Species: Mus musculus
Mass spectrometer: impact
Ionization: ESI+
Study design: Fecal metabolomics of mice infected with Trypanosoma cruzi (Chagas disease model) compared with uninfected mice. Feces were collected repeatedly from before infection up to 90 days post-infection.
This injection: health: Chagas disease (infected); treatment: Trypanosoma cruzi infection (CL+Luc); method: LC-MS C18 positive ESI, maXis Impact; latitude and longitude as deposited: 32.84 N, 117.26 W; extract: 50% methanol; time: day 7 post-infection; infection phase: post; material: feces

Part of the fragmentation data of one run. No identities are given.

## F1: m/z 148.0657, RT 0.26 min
84.051=100 84.087=72 85.090=6 100.118=4 102.061=4

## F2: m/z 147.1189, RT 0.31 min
84.051=27 84.087=100 85.094=4 86.105=3 87.050=6 100.119=7 130.092=3

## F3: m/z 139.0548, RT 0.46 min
66.040=10 93.051=100 94.048=10 95.069=6 103.060=6 110.040=30 119.040=38 121.045=52
137.051=77 139.056=13

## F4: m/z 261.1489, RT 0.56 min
84.050=15 84.087=72 86.102=100 102.061=12 130.055=32 132.106=61 148.066=10 168.105=11
173.036=10 195.117=21

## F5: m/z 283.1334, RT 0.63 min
74.065=6 84.087=6 110.077=5 120.085=7 123.046=5 135.036=13 136.079=15 152.062=100
153.047=11 165.060=10

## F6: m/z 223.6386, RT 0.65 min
84.050=9 84.087=15 86.103=7 116.054=13 130.092=7 134.064=31 144.049=30 162.060=100
163.062=13 174.989=6

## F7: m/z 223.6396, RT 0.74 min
84.088=14 86.102=6 106.070=5 116.054=12 130.090=8 134.065=24 144.050=17 162.060=100
163.063=9 164.038=7

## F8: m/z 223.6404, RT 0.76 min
84.087=6 106.070=5 107.054=5 116.055=15 130.092=7 134.066=19 144.050=16 162.060=100
163.064=8 164.037=7

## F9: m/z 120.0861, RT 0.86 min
77.046=33 91.061=43 95.055=31 102.051=8 103.060=100 104.062=11 105.050=79 106.052=8
118.069=8 120.085=19

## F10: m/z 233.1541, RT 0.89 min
74.070=55 84.087=53 84.966=34 86.102=81 120.087=42 130.091=33 175.123=34 185.933=37
198.933=63 216.944=100

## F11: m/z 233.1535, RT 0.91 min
74.067=68 84.050=32 84.087=55 86.103=86 110.078=28 120.087=22 132.106=22 158.930=23
198.933=68 216.945=100

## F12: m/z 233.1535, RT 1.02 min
74.066=61 84.050=10 84.087=13 86.102=100 110.076=8 132.106=25 185.088=9 187.149=15
198.934=27 216.942=25

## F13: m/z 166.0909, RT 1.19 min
84.965=33 91.060=7 93.075=7 103.060=86 104.063=7 105.050=14 117.062=7 120.086=100
133.985=7 142.988=8

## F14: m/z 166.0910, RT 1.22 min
79.061=7 84.966=36 91.061=8 93.076=7 103.060=85 104.063=9 105.050=14 120.085=100
121.090=6 142.988=7

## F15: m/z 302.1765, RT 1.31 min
108.074=40 185.087=44 186.095=100 187.100=21 212.924=14 221.063=31 223.059=13 230.936=16
248.944=15 263.910=27

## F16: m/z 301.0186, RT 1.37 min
86.103=8 108.073=21 185.088=38 186.094=100 204.038=17 212.920=10 221.062=53 223.060=12
230.935=12 248.943=27

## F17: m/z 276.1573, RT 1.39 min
86.102=6 132.109=9 136.081=9 169.938=5 198.934=14 216.945=19 234.956=100 235.955=10
236.958=5 252.966=18

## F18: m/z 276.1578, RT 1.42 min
86.101=6 132.106=11 136.081=14 143.121=6 198.936=15 216.946=24 234.955=100 235.954=7
236.952=15 252.967=22

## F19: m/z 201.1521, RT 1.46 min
70.071=24 86.102=40 116.076=22 140.964=25 156.981=25 158.975=44 174.989=40 175.124=33
176.986=100 194.997=19

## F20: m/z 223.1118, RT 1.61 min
72.089=7 93.076=8 103.060=16 120.087=100 121.093=9 152.956=7 156.980=7 174.990=23
179.002=9 184.973=9

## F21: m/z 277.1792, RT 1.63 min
100.081=14 118.091=16 119.055=9 136.081=22 198.934=18 216.946=14 234.955=100 235.956=16
236.953=7 252.966=22

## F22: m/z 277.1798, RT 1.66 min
100.081=24 118.091=14 119.055=8 136.082=23 198.935=15 216.946=14 234.956=100 235.954=9
236.956=7 252.965=29

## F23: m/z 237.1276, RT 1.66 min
107.054=5 120.086=36 166.091=6 167.923=6 186.940=9 198.936=11 213.928=7 216.945=23
217.944=5 234.955=100

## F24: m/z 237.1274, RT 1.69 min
107.056=10 120.086=55 132.087=9 168.925=7 169.937=11 183.917=13 198.935=22 201.929=8
216.943=22 234.954=100

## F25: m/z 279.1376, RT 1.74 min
91.059=16 100.081=38 116.076=18 118.091=22 119.053=16 123.084=12 136.081=100 213.927=11
234.954=11 236.953=14

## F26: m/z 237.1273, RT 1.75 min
120.085=75 166.094=10 168.933=8 169.937=9 185.934=9 198.934=20 203.945=17 216.944=30
234.886=8 234.955=100

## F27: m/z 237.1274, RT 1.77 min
103.059=11 120.086=70 121.089=7 167.922=9 169.937=12 183.915=12 198.935=27 203.942=8
216.944=26 234.954=100

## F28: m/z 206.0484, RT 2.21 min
118.071=52 132.050=85 143.078=22 144.083=20 146.064=54 156.979=25 160.045=26 174.989=59
178.054=100 184.974=23

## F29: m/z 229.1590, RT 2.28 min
70.072=33 72.087=29 84.086=8 86.102=57 110.077=5 116.076=100 123.050=4 132.107=4
149.065=5 176.988=5

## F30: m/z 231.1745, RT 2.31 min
70.072=34 72.088=81 73.091=6 84.087=9 86.103=68 116.077=100 117.077=7 130.092=11
132.108=6 200.950=8

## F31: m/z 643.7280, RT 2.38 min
167.076=13 204.093=11 303.096=10 353.078=32 485.664=9 510.679=14 556.155=13 561.696=100
562.196=57 562.698=14

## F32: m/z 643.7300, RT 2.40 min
167.075=18 185.085=9 303.096=12 353.077=30 485.662=12 510.679=18 556.161=10 561.694=100
562.197=62 562.700=22

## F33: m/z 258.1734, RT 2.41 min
84.051=40 86.103=44 116.076=24 138.096=33 158.097=35 170.064=28 175.123=42 182.135=27
183.118=84 234.955=100

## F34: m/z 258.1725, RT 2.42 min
84.050=55 86.102=74 116.076=40 138.095=64 158.097=43 175.124=59 182.134=37 183.118=100
200.144=38 234.954=44

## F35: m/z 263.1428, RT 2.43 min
70.072=36 107.055=29 120.086=25 137.065=35 142.071=16 170.066=100 171.067=17 188.076=23
197.044=33 234.956=22

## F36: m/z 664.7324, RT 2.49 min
167.076=15 204.091=9 303.093=15 353.077=31 510.677=19 556.152=11 561.694=100 562.194=51
562.696=20 574.166=15

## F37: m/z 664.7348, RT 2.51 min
138.060=18 167.074=10 204.092=12 303.096=11 353.080=27 510.680=18 561.695=100 562.196=56
562.697=21 574.167=15

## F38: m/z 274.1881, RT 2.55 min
84.088=12 169.081=13 184.081=16 198.935=24 216.946=34 220.172=14 234.955=100 235.954=14
238.186=11 252.966=32

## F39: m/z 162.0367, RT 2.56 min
89.044=56 106.071=10 107.054=18 116.055=100 117.061=17 133.058=19 134.066=40 144.050=81
145.055=16 146.063=12

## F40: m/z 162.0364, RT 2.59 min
89.044=35 91.059=5 107.053=11 116.055=100 117.061=14 133.058=7 134.065=35 144.050=71
145.055=11 146.064=6

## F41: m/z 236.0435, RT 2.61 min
116.054=7 134.064=11 144.048=22 162.060=100 163.063=7 192.038=10 202.022=10 210.048=12
220.032=9 228.059=7

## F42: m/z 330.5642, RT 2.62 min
162.060=100 163.063=10 202.022=9 210.048=7 220.032=11 238.043=14 246.011=7 256.053=13
264.022=18 282.032=39

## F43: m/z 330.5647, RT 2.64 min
162.060=100 163.063=10 202.022=9 210.048=9 220.033=10 238.043=14 246.012=8 256.053=12
264.023=19 282.032=36

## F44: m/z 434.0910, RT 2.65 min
162.060=63 163.063=7 190.054=11 208.065=15 230.047=100 231.050=6 246.012=7 264.022=17
282.033=34 300.043=5

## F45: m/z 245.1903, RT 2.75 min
84.086=23 86.102=89 120.086=40 144.050=24 162.060=100 202.023=17 210.049=31 220.034=28
228.058=19 238.041=27

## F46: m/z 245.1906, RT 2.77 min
84.086=39 86.103=100 120.086=31 130.091=23 144.050=17 162.060=69 202.022=15 210.049=21
220.030=15 238.042=24

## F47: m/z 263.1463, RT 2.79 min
72.088=25 84.086=9 103.062=12 110.076=11 116.078=16 120.086=100 145.034=31 149.065=10
177.060=43 188.075=9

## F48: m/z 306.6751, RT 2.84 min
84.088=14 86.103=39 110.077=100 156.083=14 176.086=35 221.107=39 249.102=18 264.210=14
267.112=36 305.160=35

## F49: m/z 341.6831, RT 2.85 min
86.103=25 110.077=100 162.061=9 207.090=6 221.107=8 252.113=7 253.097=6 267.112=9
306.123=12 324.133=15

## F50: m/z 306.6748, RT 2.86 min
70.072=15 86.103=33 110.077=100 175.124=14 176.087=25 221.107=32 239.118=22 249.103=22
264.212=17 267.112=29

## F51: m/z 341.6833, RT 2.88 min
86.103=22 110.076=100 111.080=7 141.107=8 207.092=7 221.108=10 249.101=7 252.114=6
306.123=12 324.135=12

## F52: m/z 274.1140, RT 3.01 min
91.061=47 105.075=100 133.071=46 151.081=59 202.023=38 202.064=34 220.033=40 234.956=92
238.043=55 266.038=39

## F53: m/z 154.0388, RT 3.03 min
102.049=8 128.054=80 129.061=100 130.069=41 132.049=40 133.056=10 144.048=13 145.058=10
146.065=59 147.068=9

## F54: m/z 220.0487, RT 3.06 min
107.053=35 118.068=12 128.054=35 146.064=100 156.060=28 162.060=14 169.032=14 184.012=25
186.027=15 202.021=44

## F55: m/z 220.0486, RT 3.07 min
107.056=25 128.055=48 129.054=17 146.065=100 156.060=53 162.061=14 174.025=25 183.031=14
184.012=17 202.022=29

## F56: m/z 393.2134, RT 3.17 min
72.087=15 84.087=13 86.103=71 110.076=19 120.085=17 136.081=31 185.170=28 201.129=12
216.093=15 393.212=100

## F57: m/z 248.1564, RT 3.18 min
84.087=12 107.055=12 112.118=22 113.076=12 120.062=9 131.054=13 155.123=62 210.072=16
225.096=100 226.098=18

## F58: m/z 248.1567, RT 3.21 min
84.087=14 107.055=10 112.118=21 113.076=11 120.063=10 131.055=11 155.123=57 210.072=13
225.096=100 226.099=15

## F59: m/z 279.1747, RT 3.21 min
69.077=7 86.103=100 120.086=54 121.091=8 166.091=10 170.064=11 175.040=9 193.050=40
209.043=17 237.039=11

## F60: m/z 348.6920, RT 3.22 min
86.103=36 101.078=10 110.077=100 120.086=12 142.129=13 187.149=43 221.108=8 267.113=8
306.123=12 324.134=11

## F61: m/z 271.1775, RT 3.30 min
84.088=28 107.055=100 112.119=33 120.086=15 135.050=14 150.073=47 155.123=50 163.079=17
165.096=20 191.075=45

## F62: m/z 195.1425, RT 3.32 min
79.061=11 91.061=16 93.076=20 105.050=13 107.053=9 107.092=12 133.107=13 135.122=100
137.063=9 174.986=10

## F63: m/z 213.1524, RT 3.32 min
79.060=14 84.966=6 93.076=25 95.055=7 107.090=21 133.106=10 135.122=100 136.127=7
149.138=6 151.117=6

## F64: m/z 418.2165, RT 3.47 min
86.103=21 120.086=16 130.070=39 132.085=42 132.106=17 159.096=100 170.065=43 187.149=16
221.097=15 289.141=17

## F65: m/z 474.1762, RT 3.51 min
137.065=5 187.148=6 206.122=34 236.132=14 243.138=5 250.147=6 277.194=4 455.256=15
472.283=22 474.176=100

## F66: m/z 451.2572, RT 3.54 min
72.088=12 86.103=16 120.085=31 146.085=21 159.118=100 166.092=15 180.108=12 187.112=34
239.180=14 299.188=20

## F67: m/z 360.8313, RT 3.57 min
70.071=5 86.103=10 110.076=9 120.086=19 130.091=5 136.080=5 175.122=4 201.130=7
289.165=100 290.170=8

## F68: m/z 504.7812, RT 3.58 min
86.103=88 110.077=100 229.159=40 236.132=38 252.114=36 318.682=30 324.134=38 409.222=30
437.218=36 438.177=35

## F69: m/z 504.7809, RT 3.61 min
86.103=91 110.077=100 132.108=33 236.133=24 252.113=47 318.681=25 324.135=28 409.222=29
437.217=35 438.177=30

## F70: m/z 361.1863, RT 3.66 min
84.087=7 86.102=48 87.104=7 110.076=14 120.086=16 159.101=7 199.185=8 289.166=100
290.169=12 361.189=76

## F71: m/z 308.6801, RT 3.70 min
110.077=100 120.086=42 136.080=39 138.096=36 162.060=26 164.076=57 166.067=24 228.052=27
237.138=22 247.079=24

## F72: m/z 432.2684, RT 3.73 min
86.102=61 136.081=100 147.118=26 159.096=33 187.112=32 215.106=21 228.067=22 273.128=26
279.101=53 378.171=21

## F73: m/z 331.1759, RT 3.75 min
86.102=2 110.078=3 120.085=4 133.108=2 228.052=2 259.156=100 260.159=15 269.194=3
329.221=2 331.176=86

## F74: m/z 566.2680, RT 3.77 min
110.077=24 130.070=95 132.107=17 159.096=100 160.100=13 212.108=19 233.153=38 234.140=23
235.123=50 331.155=31

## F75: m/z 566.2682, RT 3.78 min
110.077=18 130.070=99 131.074=14 132.107=21 159.097=100 212.107=21 233.154=35 234.140=21
235.123=41 331.155=31

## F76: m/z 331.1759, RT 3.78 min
105.076=4 211.154=4 241.201=7 251.184=7 259.156=100 259.211=5 260.159=8 269.195=13
287.204=6 331.177=91

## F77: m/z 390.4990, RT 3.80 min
86.103=50 110.076=46 120.087=18 130.071=37 132.086=19 144.085=15 159.097=100 170.065=25
188.075=12 199.185=17

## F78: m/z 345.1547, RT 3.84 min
86.104=13 110.078=10 120.086=19 147.124=9 273.135=100 274.140=8 287.151=15 309.090=13
327.101=20 345.154=91

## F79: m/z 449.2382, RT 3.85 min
86.103=8 110.077=8 120.086=11 130.071=8 159.096=23 170.066=7 180.107=8 377.218=100
378.221=21 449.237=86

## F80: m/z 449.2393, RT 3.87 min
86.102=16 110.077=17 120.085=15 143.124=22 159.095=22 180.105=15 377.217=92 378.219=17
427.203=23 449.238=100

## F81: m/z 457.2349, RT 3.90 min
86.102=20 107.055=22 126.096=39 144.108=28 199.185=21 206.122=100 207.126=18 229.158=86
292.160=19 309.185=46

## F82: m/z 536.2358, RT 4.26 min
120.086=9 148.009=100 243.136=10 248.180=15 484.250=13 502.261=32 518.227=12 520.269=16
521.267=9 536.237=64

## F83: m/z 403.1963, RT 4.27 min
120.086=4 187.150=2 273.137=3 273.172=9 331.175=100 332.179=14 345.190=10 357.184=3
386.131=3 403.197=77

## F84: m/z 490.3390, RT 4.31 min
85.035=18 86.102=20 120.086=25 185.170=32 213.163=22 265.219=11 275.204=11 279.172=14
293.215=24 490.339=100

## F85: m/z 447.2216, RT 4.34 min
137.065=12 250.147=13 267.176=10 324.149=9 369.069=14 375.200=86 376.205=19 387.078=18
445.263=9 447.222=100

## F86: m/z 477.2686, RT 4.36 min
126.026=4 287.122=3 333.176=2 337.256=3 351.186=5 352.192=2 369.198=4 405.248=82
406.252=18 477.269=100

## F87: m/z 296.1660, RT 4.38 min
110.066=29 124.081=100 125.088=42 136.080=30 164.075=29 211.127=50 212.135=20 269.132=23
283.148=23 285.162=71

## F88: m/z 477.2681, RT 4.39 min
124.081=4 126.026=5 156.081=4 247.090=5 337.254=5 351.188=7 369.200=6 405.249=73
406.252=15 477.269=100

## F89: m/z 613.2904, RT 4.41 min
148.008=20 343.169=79 344.171=27 365.150=77 366.157=27 462.271=34 490.232=23 536.237=100
537.237=24 591.318=48

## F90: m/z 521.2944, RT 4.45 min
70.072=3 120.087=3 148.008=3 343.168=5 396.273=4 449.274=43 450.278=11 519.289=4
519.328=5 521.295=100

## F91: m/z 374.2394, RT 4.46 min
81.076=45 95.091=100 107.091=37 109.107=71 121.107=44 135.122=46 147.122=60 161.137=39
279.236=62 313.223=53

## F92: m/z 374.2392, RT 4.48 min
81.076=52 95.092=100 109.107=62 121.106=39 133.107=34 135.122=41 147.122=39 261.227=36
279.237=35 313.225=41

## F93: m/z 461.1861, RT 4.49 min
137.063=18 228.052=14 304.197=14 323.098=10 364.147=13 372.149=11 373.149=12 459.240=13
459.281=13 461.187=100

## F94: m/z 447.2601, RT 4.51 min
110.078=7 124.081=5 134.033=5 137.064=6 271.211=6 351.190=5 375.239=96 376.243=27
445.260=7 447.260=100

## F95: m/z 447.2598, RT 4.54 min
110.076=3 124.081=5 156.082=3 159.122=4 223.138=4 375.238=100 376.242=18 377.245=3
445.260=4 447.259=89

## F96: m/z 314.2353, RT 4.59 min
81.076=10 85.035=100 95.092=11 105.076=6 109.106=34 144.109=15 153.132=23 211.129=7
255.159=9 314.236=35

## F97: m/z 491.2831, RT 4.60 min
120.085=2 209.139=3 233.168=4 351.188=4 369.194=5 419.263=73 420.266=18 421.268=3
489.318=4 491.284=100

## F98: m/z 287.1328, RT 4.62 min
85.035=68 144.106=26 159.120=9 162.117=56 163.974=42 181.984=74 182.986=9 199.994=100
218.002=17 240.995=9

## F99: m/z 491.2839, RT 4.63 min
351.187=4 367.131=16 368.136=8 369.198=5 387.186=4 405.197=4 419.263=61 420.267=13
489.318=6 491.284=100

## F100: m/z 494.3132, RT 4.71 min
245.157=43 258.188=38 287.168=62 304.194=24 312.199=100 313.185=35 330.210=55 376.217=23
419.262=29 491.285=31

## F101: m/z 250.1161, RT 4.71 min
105.074=6 134.052=34 143.092=4 152.064=4 159.117=4 165.027=18 182.053=100 184.051=4
194.054=6 250.117=8

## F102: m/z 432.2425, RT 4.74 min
139.117=24 146.032=25 159.121=28 170.105=34 216.110=100 367.182=23 385.193=68 403.202=41
429.272=49 430.285=29

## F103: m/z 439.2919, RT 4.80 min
85.034=23 103.082=19 123.050=57 131.076=100 137.065=21 144.106=11 163.080=12 277.183=48
278.188=15 379.216=11

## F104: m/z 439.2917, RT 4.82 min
85.034=25 103.081=24 123.049=32 131.075=100 137.067=23 159.122=10 249.188=12 277.181=28
382.319=11 437.255=14

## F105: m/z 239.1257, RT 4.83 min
125.061=26 133.022=22 134.064=35 145.076=22 151.035=24 154.081=100 174.095=69 191.063=22
203.116=35 209.074=24

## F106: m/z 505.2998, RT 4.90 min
161.138=1 355.266=4 433.279=66 434.282=16 435.283=2 447.292=1 487.306=1 503.294=4
503.334=3 505.300=100

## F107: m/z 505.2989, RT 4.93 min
119.090=2 135.121=2 149.136=2 165.097=2 355.269=4 433.280=34 434.284=11 447.294=9
503.298=6 505.300=100

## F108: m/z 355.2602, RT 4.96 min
131.090=20 133.106=33 135.122=20 145.107=30 147.121=33 159.122=65 161.138=27 173.137=28
213.168=19 355.265=100

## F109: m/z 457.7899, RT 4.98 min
159.123=6 161.137=5 355.268=15 389.255=100 390.258=11 413.256=7 429.234=7 431.269=13
445.212=6 447.242=10

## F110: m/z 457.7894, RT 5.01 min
147.122=8 159.123=9 351.187=7 355.267=18 389.253=100 390.256=8 427.195=9 431.265=13
447.243=15 455.240=8

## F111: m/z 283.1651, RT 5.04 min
95.092=19 105.076=18 159.123=26 187.111=20 197.112=24 200.117=26 206.119=73 215.124=87
224.129=100 233.134=26

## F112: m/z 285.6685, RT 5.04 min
105.075=13 145.106=15 159.121=16 187.110=14 197.112=17 200.118=21 206.118=52 215.124=84
224.129=100 233.134=35

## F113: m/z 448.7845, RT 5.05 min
145.106=15 159.122=21 355.266=50 411.222=23 429.233=47 430.236=15 445.231=20 446.235=12
446.401=13 447.245=100

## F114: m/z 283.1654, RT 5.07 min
145.106=15 159.122=20 187.111=23 197.112=21 200.117=28 203.066=15 206.118=61 215.124=81
224.129=100 233.134=30

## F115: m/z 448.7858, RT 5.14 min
159.122=14 161.137=8 355.267=25 356.270=10 373.279=6 411.224=11 429.235=36 430.238=13
446.274=8 447.246=100

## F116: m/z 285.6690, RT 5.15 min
95.092=12 105.076=10 159.122=17 196.099=13 197.113=11 200.118=15 206.119=37 215.124=76
224.130=100 233.135=24

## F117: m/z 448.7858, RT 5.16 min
124.081=11 140.112=10 147.123=10 159.123=15 161.138=11 355.267=31 411.224=10 429.234=31
430.241=10 447.246=100

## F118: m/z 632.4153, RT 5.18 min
337.256=12 345.149=14 355.267=70 356.271=18 373.279=18 429.234=17 447.246=43 465.253=25
536.241=22 632.415=100
